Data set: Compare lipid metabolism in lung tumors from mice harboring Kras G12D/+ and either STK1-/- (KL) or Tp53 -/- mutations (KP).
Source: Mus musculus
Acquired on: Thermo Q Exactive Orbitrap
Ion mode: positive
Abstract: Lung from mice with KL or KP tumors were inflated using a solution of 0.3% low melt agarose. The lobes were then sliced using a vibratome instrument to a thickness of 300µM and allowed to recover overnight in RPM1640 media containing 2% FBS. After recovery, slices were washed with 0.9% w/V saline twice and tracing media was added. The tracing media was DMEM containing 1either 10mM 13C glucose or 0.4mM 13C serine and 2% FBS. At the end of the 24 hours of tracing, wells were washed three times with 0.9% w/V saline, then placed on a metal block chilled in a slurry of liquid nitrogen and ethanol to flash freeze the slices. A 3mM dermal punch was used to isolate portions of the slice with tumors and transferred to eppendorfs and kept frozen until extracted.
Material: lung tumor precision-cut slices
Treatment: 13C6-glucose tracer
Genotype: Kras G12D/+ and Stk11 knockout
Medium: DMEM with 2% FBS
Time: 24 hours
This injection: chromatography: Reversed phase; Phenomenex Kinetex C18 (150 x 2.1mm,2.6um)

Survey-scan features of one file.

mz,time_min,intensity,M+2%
345.087,1.49,6.9e5,-
353.087,1.50,7.6e5,-
370.741,1.62,1.1e6,-
273.120,1.63,3.3e6,-
268.104,1.63,1.7e6,-
285.903,1.63,6.7e5,-
254.824,1.64,2.6e6,-
430.696,1.64,2.3e6,-
258.818,1.64,2.1e6,-
372.738,1.64,2.1e6,-
490.652,1.64,1.8e6,-
374.735,1.64,1.7e6,-
488.655,1.64,1.4e6,-
434.690,1.64,1.2e6,-
546.614,1.64,1.0e6,-
341.061,1.64,8.1e5,-
376.732,1.64,7.2e5,-
256.821,1.64,3.7e6,-
432.693,1.64,2.3e6,-
314.779,1.64,1.6e6,-
548.611,1.64,1.1e6,-
492.649,1.64,1.1e6,-
428.699,1.64,1.0e6,-
312.782,1.64,9.8e5,-
550.608,1.64,8.4e5,-
316.776,1.65,1.0e6,-
608.566,1.65,6.7e5,-
338.050,1.66,1.4e6,-
396.782,1.66,1.1e6,-
280.152,1.66,1.1e6,-
272.794,1.66,9.7e5,-
448.667,1.66,8.2e5,-
394.785,1.66,6.8e5,-
504.629,1.66,6.6e5,-
606.569,1.67,9.2e5,-
446.670,1.67,8.5e5,-
270.797,1.67,6.4e5,-
280.865,1.68,1.0e6,-
478.785,1.68,9.5e5,-
388.712,1.68,8.0e5,-
338.824,1.68,6.9e5,-
422.824,1.69,8.9e5,-
420.827,1.70,1.8e6,-
278.868,1.70,1.1e6,-
506.626,1.70,7.8e5,-
390.709,1.70,6.6e5,-
386.913,1.70,1.7e6,-
418.830,1.70,1.3e6,-
502.830,1.70,1.3e6,-
584.833,1.70,1.2e6,-
277.975,1.70,1.1e6,-
664.839,1.70,6.8e5,-
409.963,1.70,6.6e5,-
526.874,1.71,1.6e6,29
582.836,1.71,9.2e5,-
548.029,1.71,9.0e5,-
468.916,1.72,2.7e6,-
254.983,1.72,1.8e6,-
666.836,1.72,9.3e5,-
560.788,1.72,8.4e5,-
642.791,1.72,7.5e5,-
446.868,1.72,7.4e5,-
442.874,1.73,2.5e6,95
500.992,1.73,1.1e6,-
362.868,1.73,9.8e5,-
360.871,1.73,9.2e5,-
630.925,1.74,2.1e6,-
524.877,1.74,1.6e6,-
632.922,1.74,1.3e6,-
302.912,1.74,1.1e6,-
690.880,1.74,1.0e6,-
500.833,1.74,8.9e5,-
582.995,1.74,7.4e5,-
466.919,1.75,4.5e6,-
548.922,1.75,2.8e6,-
410.957,1.75,2.6e6,-
736.972,1.75,1.9e6,-
550.919,1.75,1.8e6,-
712.928,1.75,1.5e6,61
608.877,1.75,1.4e6,26
606.880,1.75,1.3e6,-
460.845,1.75,1.0e6,-
688.883,1.75,9.6e5,-
302.019,1.76,4.7e6,-
384.915,1.76,2.6e6,-
326.957,1.76,2.0e6,-
261.131,1.76,1.0e6,-
542.848,1.76,6.5e5,-
572.966,1.77,5.6e6,28
679.014,1.77,3.8e6,5
418.989,1.77,1.1e6,-
484.890,1.77,1.0e6,-
402.887,1.77,7.4e5,-
482.893,1.77,1.5e6,-
564.896,1.77,1.0e6,-
656.966,1.77,1.0e6,-
670.943,1.77,8.4e5,-
540.851,1.77,8.1e5,-
436.801,1.77,7.3e5,-
654.969,1.78,3.1e6,-
